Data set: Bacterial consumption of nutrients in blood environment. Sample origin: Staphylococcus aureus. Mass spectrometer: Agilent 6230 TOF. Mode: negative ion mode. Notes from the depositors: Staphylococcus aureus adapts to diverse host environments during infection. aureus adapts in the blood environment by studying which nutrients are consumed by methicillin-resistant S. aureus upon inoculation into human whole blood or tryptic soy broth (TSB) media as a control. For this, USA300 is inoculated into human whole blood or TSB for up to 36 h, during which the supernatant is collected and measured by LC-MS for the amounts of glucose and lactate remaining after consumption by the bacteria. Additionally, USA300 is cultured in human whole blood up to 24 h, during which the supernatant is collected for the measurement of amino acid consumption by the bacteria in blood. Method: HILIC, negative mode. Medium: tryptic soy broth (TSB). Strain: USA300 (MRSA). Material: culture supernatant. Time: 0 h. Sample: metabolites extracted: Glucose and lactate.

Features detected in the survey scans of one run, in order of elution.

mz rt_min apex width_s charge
968.005 8.52 2.2e4 198 -
118.929 8.54 2.5e4 93 -
141.922 8.54 7.0e3 69 -
145.931 8.54 6.4e3 10 -
173.092 8.57 2.1e4 15 -
428.214 8.61 8.9e3 29 -
1021.647 8.61 7.3e3 10 -
621.200 8.62 7.2e3 22 1
218.078 8.62 6.7e3 17 -
266.932 8.67 8.5e3 93 -
649.512 8.69 3.3e4 98 -
258.049 8.69 1.1e4 15 -
210.065 8.69 8.4e3 18 -
131.082 8.71 8.8e3 13 -
208.079 8.71 6.4e3 8 -
288.113 8.72 1.4e4 6 -
677.543 8.72 8.5e3 100 -
668.344 8.72 7.6e3 19 1
1142.767 8.72 7.5e3 13 1
252.145 8.74 2.7e4 30 -
672.335 8.74 2.5e4 26 1
756.296 8.74 2.4e4 24 1
685.359 8.74 7.8e3 22 1
341.181 8.76 1.6e4 31 -
367.141 8.76 1.5e4 33 -
228.097 8.77 2.6e4 29 -
740.323 8.77 1.1e4 23 1
1141.763 8.77 1.0e4 15 -
389.039 8.80 1.6e4 144 -
526.155 8.82 1.3e4 20 1
1021.649 8.82 7.4e3 7 -
65.999 8.84 1.3e4 94 -
186.917 8.84 8.9e3 90 -
510.182 8.84 8.1e3 22 -
86.988 8.84 6.7e3 44 -
480.131 8.87 4.6e4 35 -
488.199 8.87 2.8e4 21 1
650.514 8.87 1.4e4 105 1
178.070 8.87 6.3e3 61 -
111.871 8.89 6.5e3 10 -
225.061 8.90 5.0e4 71 -
232.092 8.90 2.9e4 22 -
608.339 8.90 8.5e3 21 -
326.076 8.95 9.7e3 19 -
136.986 8.95 8.9e3 16 -
300.078 8.95 7.0e3 18 -
316.052 8.95 6.9e3 22 -
224.076 8.97 3.2e4 49 -
333.009 8.97 1.4e4 24 -
240.088 8.97 7.0e3 72 -
331.002 8.99 1.6e4 22 1
248.039 8.99 8.4e3 76 -
310.101 9.00 1.6e4 21 1
519.240 9.00 1.1e4 25 -
208.082 9.00 6.3e3 66 -
573.316 9.02 1.2e4 52 -
378.092 9.04 7.3e3 18 -
589.309 9.04 7.2e3 91 1
215.043 9.05 1.8e4 5 -
406.193 9.05 1.7e4 27 -
282.036 9.05 1.6e4 11 -
775.344 9.05 1.6e4 14 1
805.353 9.05 1.5e4 16 1
791.338 9.05 1.3e4 14 1
129.968 9.05 1.3e4 111 -
963.551 9.05 1.1e4 41 1
475.221 9.05 1.0e4 14 1
298.009 9.05 9.3e3 11 -
276.069 9.05 8.7e3 47 -
251.099 9.05 8.4e3 100 -
448.161 9.05 6.9e3 8 -
284.132 9.05 6.3e3 13 -
365.995 9.05 6.3e3 10 -
181.976 9.09 6.8e3 44 -
796.331 9.10 1.2e4 11 1
202.081 9.10 7.6e3 14 -
728.343 9.12 5.0e4 12 1
355.193 9.12 9.9e3 13 -
278.090 9.12 9.3e3 20 -
374.131 9.14 2.3e4 15 -
90.131 9.15 8.5e3 18 -
549.180 9.17 2.0e4 12 1
571.164 9.17 8.3e3 12 -
152.047 9.20 2.2e4 13 -
230.063 9.20 2.2e4 12 -
354.168 9.20 1.4e4 11 -
587.134 9.20 6.6e3 29 -
232.025 9.22 3.7e4 10 -
532.251 9.22 1.9e4 10 1
154.042 9.22 1.2e4 19 -
344.105 9.22 1.2e4 9 -
300.012 9.24 2.7e4 11 1
200.015 9.24 1.3e4 12 -
417.187 9.24 1.1e4 8 -
278.031 9.24 9.3e3 11 -
783.352 9.24 7.9e3 12 1
398.152 9.25 3.6e4 11 1
435.198 9.25 3.4e4 11 1
89.024 9.25 2.7e4 77 -
396.163 9.25 2.0e4 21 -
295.053 9.25 1.5e4 16 -
611.263 9.25 1.1e4 12 1
135.028 9.25 7.0e3 64 -
221.997 9.25 6.9e3 7 -
343.120 9.25 6.8e3 5 -
337.126 9.25 6.7e3 16 -
601.241 9.25 6.6e3 12 1
474.182 9.27 1.1e4 26 -
372.137 9.27 9.5e3 13 -
475.217 9.27 8.2e3 8 -
529.261 9.29 8.9e3 15 -
462.186 9.29 8.1e3 11 -
290.118 9.30 9.2e3 54 -
388.146 9.32 4.6e4 10 1
544.211 9.32 2.8e4 8 -
744.333 9.32 9.7e3 11 1
292.064 9.34 4.6e4 38 -
288.122 9.34 2.2e4 42 -
481.137 9.34 9.1e3 11 -
1037.998 9.34 6.5e3 18 -
385.134 9.35 2.8e4 9 1
402.116 9.35 2.6e4 12 -
453.122 9.35 1.5e4 10 -
573.294 9.35 1.4e4 23 -
415.191 9.35 7.3e3 6 -
469.097 9.35 6.5e3 9 -
375.106 9.37 1.3e4 9 -
622.355 9.37 1.1e4 8 1
574.277 9.37 8.5e3 12 -
426.124 9.37 8.4e3 13 -
323.118 9.37 6.4e3 9 -
289.117 9.39 1.0e4 15 -
294.055 9.39 9.2e3 23 -
111.869 9.39 7.7e3 15 -
326.096 9.39 6.3e3 19 -
404.140 9.40 3.8e4 9 1
373.067 9.40 3.7e4 15 -
555.244 9.40 2.6e4 10 1
431.138 9.40 2.3e4 11 -
216.042 9.40 1.2e4 40 -
440.121 9.40 8.5e3 7 -
642.226 9.40 7.4e3 9 -
251.093 9.40 6.8e3 6 -
333.027 9.42 9.9e3 11 -
333.139 9.44 4.4e4 10 1
327.092 9.44 9.6e3 10 -
309.095 9.44 6.9e3 11 -
259.103 9.45 5.7e4 8 1
369.117 9.45 4.2e4 8 -
330.142 9.45 6.4e3 7 -
576.268 9.47 3.2e4 12 1
297.082 9.47 2.5e4 10 -
371.119 9.47 2.4e4 8 -
366.126 9.47 1.1e4 7 -
323.062 9.47 8.5e3 7 -
497.196 9.49 3.2e4 6 1
417.130 9.49 2.8e4 7 1
333.078 9.49 2.0e4 11 -
571.237 9.49 1.3e4 7 1
651.222 9.49 1.0e4 10 -
499.215 9.49 9.6e3 6 1
448.169 9.49 8.5e3 6 -
928.363 9.49 7.1e3 12 -
654.290 9.49 6.3e3 9 -
635.247 9.50 3.8e4 10 1
620.216 9.50 3.7e4 9 1
531.196 9.50 3.4e4 6 1
884.399 9.50 2.9e4 9 1
328.089 9.50 1.7e4 8 -
569.232 9.50 1.4e4 7 -
906.381 9.50 1.3e4 12 1
584.301 9.50 1.2e4 12 1
525.190 9.50 1.1e4 7 -
703.233 9.50 9.1e3 11 -
644.247 9.50 7.8e3 15 -
693.207 9.50 7.4e3 12 -
851.362 9.52 1.7e4 8 1
824.381 9.52 1.6e4 7 1
585.225 9.52 8.1e3 8 -
895.334 9.52 6.5e3 10 1
522.231 9.54 2.1e4 8 -
873.346 9.54 9.2e3 10 1
976.546 9.54 8.5e3 13 1
563.229 9.54 6.2e3 10 -
438.232 9.55 8.4e3 13 -
494.228 9.59 5.7e4 10 1
294.103 9.59 4.7e4 10 -
370.122 9.59 4.5e4 11 -
324.115 9.59 2.4e4 10 -
513.266 9.59 1.6e4 8 1
433.118 9.59 1.3e4 12 -
495.297 9.59 7.9e3 23 -
329.146 9.59 7.5e3 18 -
293.104 9.60 2.5e4 8 -
490.240 9.60 2.4e4 9 -
516.212 9.60 1.4e4 7 -
392.106 9.60 1.1e4 11 -
455.100 9.60 9.9e3 12 -
382.113 9.60 7.3e3 10 -
464.220 9.60 6.2e3 5 -
387.112 9.62 2.2e4 12 -
581.217 9.62 1.4e4 10 -
314.087 9.62 1.3e4 11 -
598.245 9.62 6.6e3 9 -
579.206 9.64 1.4e4 10 1
377.084 9.64 1.3e4 11 -
235.074 9.67 2.2e4 10 -
468.178 9.67 6.7e3 13 -
445.071 9.67 6.7e3 12 -
810.435 9.69 2.7e4 11 1
420.172 9.69 1.4e4 14 -
469.188 9.69 9.0e3 11 -
647.186 9.69 6.5e3 7 -
571.197 9.70 4.1e4 9 1
787.313 9.70 2.3e4 9 1
809.296 9.70 1.1e4 8 1
831.276 9.70 8.8e3 10 1
445.186 9.72 4.3e4 19 1
322.076 9.72 3.6e4 26 1
273.074 9.72 1.2e4 7 -
491.181 9.72 1.1e4 4 -
325.087 9.72 8.5e3 11 -
629.155 9.72 7.9e3 10 1
311.024 9.72 7.1e3 42 -
587.171 9.72 6.4e3 10 -
207.086 9.74 1.3e4 18 -
253.093 9.75 1.8e4 19 1
600.294 9.75 8.6e3 17 1
1037.989 9.75 7.2e3 20 -
513.148 9.75 7.2e3 29 -
292.067 9.77 1.4e4 9 -
343.162 9.77 1.0e4 14 -
475.193 9.79 2.8e4 37 1
441.053 9.79 1.4e4 101 1
881.472 9.79 1.4e4 15 1
499.174 9.80 8.5e3 21 -
333.029 9.82 2.1e4 27 1
1135.552 9.82 1.4e4 14 1
1145.580 9.82 6.9e3 17 1
234.104 9.85 1.2e4 17 -
112.937 9.87 2.6e4 121 -
239.981 9.87 1.2e4 122 -
323.133 9.87 1.2e4 23 -
474.205 9.87 1.0e4 41 -
495.286 9.87 8.7e3 11 -
136.974 9.87 7.9e3 23 -
668.306 9.87 7.3e3 20 -
755.356 9.89 1.2e4 14 1
350.100 9.90 1.1e4 24 -
297.098 9.92 2.4e4 28 -
555.258 9.92 8.5e3 14 1
614.225 9.92 6.6e3 10 1
548.194 9.94 2.9e4 9 1
1021.592 9.94 7.8e3 9 -
570.177 9.95 9.8e3 9 -
300.092 9.97 1.1e4 17 1
283.102 9.97 1.0e4 16 -
372.111 9.97 6.5e3 10 -
273.075 9.99 4.3e4 16 1
452.250 9.99 1.8e4 9 1
417.162 9.99 1.2e4 6 -
385.133 9.99 1.0e4 15 -
482.194 9.99 9.6e3 5 -
336.110 9.99 6.2e3 13 -
357.135 10.00 8.7e3 12 -
329.145 10.02 1.7e4 11 -
365.129 10.02 1.2e4 14 -
90.133 10.02 8.7e3 7 -
550.178 10.02 6.9e3 5 -
142.928 10.04 1.2e4 81 -
115.920 10.05 1.9e4 100 -
363.143 10.05 1.2e4 20 1
390.131 10.05 7.4e3 4 -
251.097 10.05 6.6e3 10 -
112.039 10.07 5.5e4 47 -
311.100 10.07 4.0e4 42 -
571.496 10.07 1.1e4 66 -
65.999 10.07 9.4e3 45 -
513.224 10.07 7.9e3 25 -
145.923 10.09 2.6e4 75 -
417.155 10.09 1.7e4 73 -
306.081 10.09 9.1e3 49 -
321.126 10.09 8.1e3 18 -
177.065 10.09 6.7e3 45 -
249.962 10.10 2.6e4 90 -
225.060 10.10 1.6e4 49 -
204.969 10.10 1.4e4 94 -
313.102 10.10 1.4e4 17 -
589.311 10.10 7.8e3 68 -
136.862 10.12 4.5e4 101 -
389.117 10.12 4.2e4 30 -
129.975 10.12 1.7e4 48 -
904.415 10.12 8.0e3 15 1
231.046 10.12 7.9e3 12 -
256.067 10.12 6.8e3 12 -
574.321 10.12 6.6e3 61 -
307.066 10.14 5.2e4 13 1
836.429 10.14 3.6e4 12 1
193.074 10.14 7.8e3 22 -
418.171 10.14 6.4e3 31 -
229.047 10.15 2.2e4 12 -
894.388 10.15 1.0e4 12 1
376.104 10.15 6.4e3 12 -
686.268 10.17 1.5e4 11 -
935.519 10.17 1.4e4 10 1
696.295 10.17 1.3e4 10 1
431.171 10.17 1.3e4 11 -
90.130 10.17 8.9e3 12 -
866.406 10.17 7.1e3 11 1
137.005 10.17 7.0e3 29 -
447.209 10.19 1.7e4 10 1
146.923 10.19 1.0e4 93 -
688.263 10.20 7.7e3 14 -
111.869 10.20 7.6e3 16 -
366.092 10.22 2.8e4 18 -
601.276 10.22 1.8e4 12 1
393.153 10.22 1.7e4 11 1
252.097 10.22 1.5e4 14 -
409.182 10.22 1.4e4 14 1
291.070 10.22 8.3e3 23 -
290.073 10.22 7.9e3 19 -
413.129 10.22 6.9e3 14 -
380.134 10.22 6.5e3 12 -
479.194 10.22 6.2e3 21 -
335.107 10.24 1.1e4 10 -
477.171 10.25 5.1e4 11 1
223.082 10.27 5.2e4 19 1
598.283 10.27 2.9e4 9 1
238.985 10.27 1.2e4 118 -
251.088 10.27 7.2e3 7 -
250.965 10.29 6.4e3 73 -
684.256 10.30 8.4e3 11 -
127.014 10.30 6.4e3 174 -
573.317 10.32 1.5e4 67 -
136.975 10.32 8.7e3 53 -
864.395 10.32 8.4e3 13 1
268.039 10.32 7.2e3 53 -
694.280 10.32 6.9e3 11 -
1165.808 10.34 1.2e4 13 1
360.105 10.34 1.0e4 39 -
294.053 10.35 1.3e4 63 -
327.070 10.35 1.0e4 17 -
495.301 10.35 9.5e3 54 -
566.255 10.35 7.1e3 12 -
381.137 10.35 6.9e3 12 -
92.927 10.37 2.8e4 85 -
379.139 10.37 1.6e4 10 -
463.182 10.37 1.4e4 24 -
349.125 10.37 1.4e4 10 -
353.009 10.37 1.2e4 53 -
355.006 10.37 9.6e3 44 -
137.967 10.37 9.6e3 94 -
351.099 10.37 6.8e3 8 -
357.132 10.39 8.8e3 57 -
157.009 10.40 1.2e4 68 -
411.054 10.40 9.7e3 36 -
228.901 10.40 6.8e3 37 -
296.979 10.40 6.2e3 59 -
286.949 10.42 2.6e4 36 1
81.978 10.42 2.1e4 92 -
146.964 10.42 1.7e4 35 -
1065.926 10.42 1.3e4 77 1
133.923 10.42 1.1e4 81 -
218.962 10.42 1.0e4 57 -
555.131 10.42 9.3e3 73 -
365.033 10.42 6.8e3 26 -
210.967 10.44 4.6e4 59 1
217.029 10.44 2.6e4 95 1
116.927 10.44 1.6e4 117 -
142.978 10.44 1.6e4 100 -
296.055 10.44 1.4e4 18 -
248.038 10.44 9.0e3 83 -
209.972 10.44 7.8e3 83 -
182.029 10.45 9.4e3 56 -
275.039 10.45 7.3e3 38 -
208.932 10.47 2.5e4 33 -
94.924 10.47 2.0e4 51 -
186.001 10.47 8.6e3 39 -
1037.986 10.47 7.3e3 44 -
155.011 10.49 3.2e4 62 -
454.183 10.49 2.7e4 18 1
376.166 10.49 1.8e4 21 -
174.044 10.49 8.9e3 20 -
403.178 10.49 7.8e3 15 -
160.914 10.49 7.6e3 56 -
242.050 10.49 7.5e3 55 -
197.024 10.49 7.0e3 32 -
138.860 10.49 6.8e3 79 -
296.051 10.50 1.4e4 7 -
279.081 10.50 8.3e3 21 -
330.077 10.52 4.2e4 21 -
252.061 10.52 2.1e4 17 -
254.058 10.52 7.7e3 23 -
481.181 10.52 6.2e3 11 -
595.143 10.54 9.1e3 11 -
378.159 10.54 7.8e3 18 -
983.994 10.55 7.7e3 131 -
485.199 10.55 6.9e3 14 -
184.073 10.57 1.0e4 19 -
162.838 10.59 9.8e3 58 -
